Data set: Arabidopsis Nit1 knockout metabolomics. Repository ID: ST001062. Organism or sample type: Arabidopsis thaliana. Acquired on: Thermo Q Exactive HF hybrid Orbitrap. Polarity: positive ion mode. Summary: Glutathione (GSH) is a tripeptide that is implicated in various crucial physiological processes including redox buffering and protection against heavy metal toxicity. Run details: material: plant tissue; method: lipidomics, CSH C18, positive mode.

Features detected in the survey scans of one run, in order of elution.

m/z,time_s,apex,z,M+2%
1021.8002,522,3.6e5,-,-
751.6388,522,2.1e6,1,15
774.6251,522,1.8e6,-,-
772.6142,522,9.4e5,-,-
750.6306,522,7.9e5,-,-
790.5989,522,4.6e5,1,-
214.1475,523,4.2e5,-,-
773.6213,523,3.2e6,-,-
920.3128,523,7.9e5,1,69
789.5950,523,7.9e5,-,-
775.6281,523,5.0e5,-,-
955.6687,523,3.8e5,1,-
279.1775,523,3.8e5,-,-
758.0022,525,5.8e5,2,-
409.3836,525,3.5e5,1,-
659.6113,526,4.8e5,1,-
704.6354,526,3.5e5,1,-
654.6559,526,8.8e5,1,8
130.1614,526,3.7e5,-,-
680.5991,526,3.4e5,1,-
1021.7997,528,4.3e5,1,30
1017.8481,529,3.5e5,-,-
543.4935,529,3.4e5,-,-
782.6462,530,3.2e5,1,-
865.6898,531,1.7e6,1,-
860.7345,531,9.6e5,1,-
884.7106,531,3.5e5,-,-
214.0702,531,3.6e5,-,-
214.0308,532,3.6e5,-,-
1056.4301,532,7.8e5,-,-
871.6800,533,2.8e6,1,23
1082.3120,533,1.7e6,1,51
1081.3109,533,1.5e6,-,-
263.8198,533,1.4e6,-,-
264.0695,533,1.3e6,2,-
263.5697,533,1.2e6,-,-
1105.3105,533,1.0e6,1,102
414.2702,533,1.0e6,1,-
1055.1665,533,8.1e5,-,-
264.3193,533,7.7e5,2,-
263.5788,533,7.5e5,-,-
263.8288,533,7.2e5,-,-
264.0784,533,6.9e5,2,-
1124.3781,533,5.7e5,1,96
1039.2759,533,4.9e5,1,101
264.3282,533,4.7e5,-,-
616.5672,533,4.5e5,-,-
397.3834,533,4.4e5,-,-
579.2936,533,4.4e5,-,-
663.4551,533,3.6e5,-,-
371.2410,533,3.4e5,-,-
722.6674,533,3.2e5,-,-
890.0500,533,3.8e5,-,-
425.3785,533,3.2e5,-,-
599.5043,534,3.3e5,1,-
913.6695,535,1.3e6,1,25
764.6356,535,3.5e5,1,-
192.1387,535,3.2e5,-,-
223.1809,535,3.5e5,-,-
920.7702,536,1.4e6,1,23
962.8190,536,1.0e6,1,18
919.7516,536,8.1e5,-,-
882.7351,536,4.6e5,1,38
198.1770,536,3.3e5,-,-
955.6548,536,4.3e5,1,41
543.4934,536,3.4e5,1,-
214.0709,537,3.8e5,-,-
704.6356,537,5.6e5,1,-
130.1615,539,4.2e5,-,-
1016.8458,540,8.7e5,1,-
214.1091,540,3.8e5,-,-
579.2937,540,3.1e5,1,-
214.0342,541,3.9e5,-,-
279.1740,541,3.3e5,-,-
746.0024,542,7.4e5,2,-
1021.8003,542,7.0e5,1,26
409.3836,542,2.2e6,1,-
763.5748,542,3.3e5,1,-
214.0995,543,1.1e6,-,-
214.1021,543,1.7e6,-,-
130.1615,544,4.4e5,-,-
135.0840,544,3.3e5,-,-
686.6460,545,5.7e5,1,-
749.6969,549,7.0e5,-,-
750.7006,549,6.3e5,-,-
805.6633,549,4.2e5,1,-
766.7234,549,3.1e5,-,-
413.2668,550,3.9e6,1,5
789.6899,550,1.8e6,1,17
1043.8419,550,6.4e5,1,25
756.6872,550,4.5e5,1,-
747.6088,550,4.0e5,1,-
994.3320,550,1.1e6,1,96
550.5932,551,4.8e5,1,-
279.1740,552,3.3e5,-,-
317.1153,554,6.6e5,-,-
703.6229,554,4.9e5,-,-
209.0811,555,1.2e6,1,-
1156.3314,555,1.1e6,1,72
191.0706,555,1.0e6,-,-
1155.3285,555,8.9e5,-,-
167.0341,555,5.3e5,-,-
875.7025,555,3.7e5,-,-
654.6196,555,3.4e5,1,-
492.4055,555,3.4e5,-,-
125.6991,555,1.9e6,-,-
125.5911,555,1.3e6,-,-
125.4801,555,1.2e6,3,-
282.5737,555,9.6e5,2,-
282.3241,555,9.4e5,-,-
1179.3278,555,6.7e5,1,108
282.3340,555,5.3e5,-,-
1114.2938,555,4.9e5,1,58
282.0839,555,4.4e5,-,-
282.8334,555,3.8e5,2,-
1198.3961,555,3.7e5,1,-
125.5881,555,3.3e6,3,-
125.4772,555,3.1e6,3,-
125.3660,555,2.9e6,3,-
125.8101,555,1.1e6,-,-
125.3690,555,1.1e6,-,-
282.0740,555,8.1e5,-,-
1129.4642,555,7.1e5,1,-
282.8236,555,6.5e5,2,-
1129.4358,555,6.1e5,1,-
282.5836,555,5.9e5,-,-
1113.2923,555,4.0e5,-,-
789.5845,556,3.7e5,-,-
135.0839,556,3.7e5,-,-
214.0743,556,6.6e5,-,-
170.0967,556,3.5e5,-,-
787.5802,557,1.7e6,1,-
829.5658,557,6.5e5,-,-
767.5711,557,6.3e5,-,-
492.4056,557,4.3e5,-,-
532.4404,557,3.9e5,-,-
667.5461,557,3.7e5,-,-
831.5658,557,3.6e5,-,-
191.6591,558,1.6e6,2,-
191.6648,558,1.0e6,2,-
191.9099,558,9.2e5,-,-
151.0756,558,6.1e5,-,-
191.9155,558,5.8e5,-,-
793.6609,558,5.1e5,-,-
794.6818,558,4.4e5,1,-
1008.8400,558,3.3e5,-,-
531.4213,558,3.3e5,-,-
957.6703,559,3.6e5,1,-
873.6953,560,3.0e6,1,17
880.7195,560,2.1e6,-,-
915.6857,560,1.1e6,1,24
543.4931,560,8.3e5,1,-
964.8351,560,8.2e5,1,27
922.7855,560,8.2e5,1,-
921.7710,560,6.0e5,-,-
663.4549,560,4.4e5,-,-
223.6851,560,4.0e5,-,-
978.8491,560,3.6e5,-,-
889.6679,560,3.6e5,-,-
994.8588,560,3.2e5,-,-
230.1406,560,3.1e5,-,-
881.7221,561,1.2e6,1,12
863.6914,561,4.3e5,1,-
885.6745,562,6.7e5,1,27
163.1331,562,1.9e6,-,-
920.7719,563,6.4e5,-,-
214.0707,563,4.7e5,-,-
279.1455,563,4.1e5,-,-
214.1057,563,5.7e5,-,-
214.0995,564,1.2e6,-,-
214.0320,564,3.8e5,-,-
279.1739,564,4.5e5,-,-
706.6510,565,6.3e5,-,-
371.2410,565,3.3e5,-,-
707.6540,565,5.0e5,-,-
925.7268,565,4.5e5,-,-
180.1597,565,3.3e5,-,-
167.0341,567,4.9e5,-,-
436.3425,567,3.5e5,-,-
121.0286,567,3.2e5,-,-
209.0812,567,1.3e6,1,-
543.4931,567,4.5e5,1,-
839.7265,567,3.2e5,1,-
644.5985,567,3.1e5,1,-
130.1614,568,4.4e5,-,-
150.0269,568,3.4e6,-,-
325.2209,568,3.5e5,-,-
999.8137,570,4.9e5,1,-
429.2408,570,3.3e5,-,-
890.0492,572,3.8e5,2,-
130.1616,573,4.5e5,-,-
722.7188,573,4.2e5,1,-
1069.3519,574,9.7e5,1,62
1068.3505,574,8.7e5,-,-
1016.8450,575,3.0e6,1,26
1021.7998,575,2.5e6,1,27
369.3523,575,4.8e5,-,-
981.8064,575,4.4e5,1,26
410.7785,575,4.4e5,2,-
214.1480,576,3.7e5,-,-
772.6977,577,4.9e5,1,-
133.5902,578,6.3e5,3,-
133.7014,578,4.3e5,-,-
142.0042,578,3.2e5,-,-
353.3054,578,3.2e5,-,-
383.3316,579,3.3e5,1,-
687.6058,580,3.2e5,1,-
135.0840,581,3.3e5,-,-
873.7655,581,3.2e5,-,-
994.8601,582,8.0e5,1,24
191.0707,583,1.1e6,1,-
999.8164,583,6.9e5,-,-
409.3835,583,6.4e5,1,-
917.7014,583,4.5e5,1,-
891.6843,583,3.9e5,-,-
1036.8701,583,3.7e5,1,-
265.1440,583,3.6e5,-,-
1000.8194,584,5.8e5,-,-
1041.8256,585,3.8e5,-,-
129.1024,585,4.6e5,-,-
922.7878,586,9.2e5,-,-
130.1614,586,4.9e5,-,-
927.7430,586,5.3e5,1,28
923.7896,587,5.6e5,-,-
214.0804,588,1.7e6,-,-
198.1769,588,3.1e5,-,-
150.0269,588,3.3e6,1,-
214.0337,588,4.2e5,-,-
966.8288,589,4.7e5,1,43
131.1626,590,2.4e6,-,-
129.1024,590,4.5e5,-,-
971.7836,590,3.7e5,1,-
852.7963,591,3.9e5,1,-
682.6510,592,1.1e6,1,21
687.6062,592,8.3e5,1,-
812.7294,593,1.1e6,1,17
545.5090,593,5.5e5,1,-
817.6844,593,6.2e5,1,21
130.1614,593,4.4e5,-,-
769.4864,593,3.1e5,-,-
411.7862,594,6.9e5,2,-
163.1331,594,1.9e6,-,-
214.1021,594,1.6e6,-,-
695.5753,594,5.3e5,1,-
690.6194,594,3.4e5,1,-
424.7941,595,3.2e5,2,-
1143.3696,596,9.1e5,1,84
1142.3694,596,7.2e5,-,-
214.0309,596,3.3e5,-,-
709.5908,598,5.2e5,1,-
691.4187,598,3.3e5,1,-
477.4461,599,3.9e5,-,-
774.7130,601,4.2e5,1,-
545.5091,601,3.4e6,1,9
817.6848,601,1.3e6,1,14
812.7295,601,5.9e5,1,-
150.0269,602,3.5e6,-,-
130.1614,602,4.9e5,-,-
877.7271,603,2.2e6,1,-
214.1457,604,4.4e5,-,-
872.7717,604,3.4e6,1,20
846.7559,604,7.6e5,1,20
879.7330,604,5.1e5,-,-
851.7109,604,4.8e5,1,-
834.7139,605,2.0e6,1,18
839.6691,605,5.7e5,1,-
898.7875,606,3.3e6,1,27
903.7427,606,2.0e6,1,21
383.3679,606,4.1e5,-,-
276.1992,606,3.2e5,-,-
1014.8294,606,1.9e6,1,29
163.1331,606,1.8e6,-,-
1019.7844,606,1.4e6,1,33
683.5749,606,5.7e5,1,-
279.1739,606,5.0e5,-,-
678.6197,606,5.0e5,1,-
1022.8917,606,6.3e5,1,-
1027.8475,606,5.7e5,-,-
747.6088,606,3.4e5,1,-
924.8024,609,6.2e5,1,-
929.7593,609,4.9e5,1,13
1028.8496,609,4.7e5,1,-
218.0850,610,3.5e5,-,-
131.1626,611,2.5e6,-,-
142.0042,611,3.2e5,-,-
163.1331,611,1.9e6,-,-
686.6461,612,2.8e6,1,11
691.6013,612,5.1e5,1,-
756.7239,612,4.6e5,1,-
195.1577,613,3.4e5,-,-
425.8020,614,5.5e5,2,-
213.2298,615,3.8e5,-,-
999.8155,615,1.4e6,1,28
994.8603,616,1.3e6,1,32
130.1616,617,3.9e5,-,-
214.1091,618,4.1e5,-,-
697.5908,619,3.7e6,1,13
397.3834,619,3.1e6,1,5
845.7161,619,1.8e6,1,22
1000.8509,619,1.0e6,1,28
1005.8043,619,3.3e5,1,-
545.5091,620,2.3e6,1,10
395.3676,620,5.5e5,-,-
713.5639,620,3.6e5,1,-
965.8165,620,3.7e5,-,-
150.0269,621,3.6e6,-,-
233.1125,621,7.0e5,-,-
129.1024,621,5.1e5,-,-
214.9524,621,3.2e5,-,-
213.2327,621,3.2e5,-,-
191.0706,622,1.5e6,1,-
711.6067,622,8.7e5,1,-
409.3835,622,7.6e5,1,-
964.8127,622,4.8e5,-,-
808.5499,622,4.4e5,1,-
214.1466,622,3.9e5,-,-
121.0286,622,3.7e5,-,-
710.6817,622,3.6e5,1,-
970.7711,622,3.3e5,-,-
477.4461,624,9.4e5,-,-
848.7717,624,9.1e5,1,-
750.7133,624,6.8e5,1,-
853.7273,624,6.8e5,1,13
755.6682,624,6.5e5,1,12
214.0317,624,3.9e5,-,-
149.0304,624,3.1e5,-,-
131.1626,626,2.6e6,-,-
478.4496,626,3.6e5,-,-
874.7873,626,1.2e6,1,22
879.7425,626,6.8e5,1,25
371.2408,626,3.2e5,-,-
135.0840,627,3.4e5,-,-
900.8030,628,1.7e6,1,22
905.7582,628,1.1e6,1,26
579.2935,628,6.5e5,1,-
279.1775,628,6.2e5,-,-
279.1739,628,5.8e5,-,-
537.3954,628,3.4e5,-,-
150.0269,630,3.5e6,-,-
209.0811,630,1.8e6,-,-
926.8171,630,3.7e5,1,-
149.0163,630,3.1e5,-,-
144.1749,631,7.2e5,-,-
383.3676,631,3.3e5,1,-
685.5908,632,5.2e5,1,-
131.1626,632,2.5e6,-,-
680.6351,632,3.4e5,1,-
150.0269,634,3.3e6,-,-
214.1090,634,4.3e5,-,-
926.8182,636,4.5e5,1,-
214.1485,636,3.4e5,-,-
163.1331,637,1.9e6,-,-
790.7447,637,1.2e6,1,25
795.7006,637,7.6e5,1,18
663.4544,638,3.1e5,1,-
214.0994,639,1.6e6,-,-
816.7608,639,7.6e5,1,-
409.3835,639,6.9e5,1,-
784.5494,639,5.2e5,1,-
821.7151,639,3.4e5,1,-
1022.8922,639,1.5e6,1,30
1027.8465,639,1.2e6,1,32
279.1414,639,6.1e5,-,-
749.6245,639,5.1e5,1,-
338.2332,639,4.8e5,-,-
392.7785,639,4.4e5,2,-
842.7764,640,3.4e6,1,21
847.7317,640,1.8e6,1,19
130.1614,640,4.7e5,-,-
694.6512,642,3.6e6,1,11
699.6064,642,3.5e6,1,11
714.6773,642,3.8e5,1,-
214.0707,643,4.7e5,-,-
795.7005,643,1.9e6,1,19
327.3050,643,4.2e5,-,-
285.2583,643,3.1e5,-,-
562.5358,644,5.5e5,1,-
129.1024,644,5.4e5,-,-
790.7445,644,3.2e5,-,-
885.7484,645,4.4e5,1,16
880.7918,645,1.4e6,1,22
992.8446,646,2.6e6,1,27
997.8000,646,1.8e6,1,-
279.1453,646,4.1e5,-,-
850.7867,646,4.0e5,1,-
747.6086,647,5.4e5,1,-
214.1451,647,4.1e5,-,-
902.8183,647,6.3e5,1,23
876.8031,647,4.9e5,1,33
907.7729,648,4.2e5,1,-
999.8063,648,4.0e5,1,-
213.2314,648,3.2e5,-,-
131.1626,649,2.6e6,-,-
579.2936,649,5.5e5,-,-
830.7750,649,3.2e5,-,-
214.9561,652,3.1e5,-,-
214.1090,652,4.6e5,-,-
214.0333,652,4.1e5,-,-
214.9530,652,3.4e5,-,-
213.2318,652,3.3e5,-,-
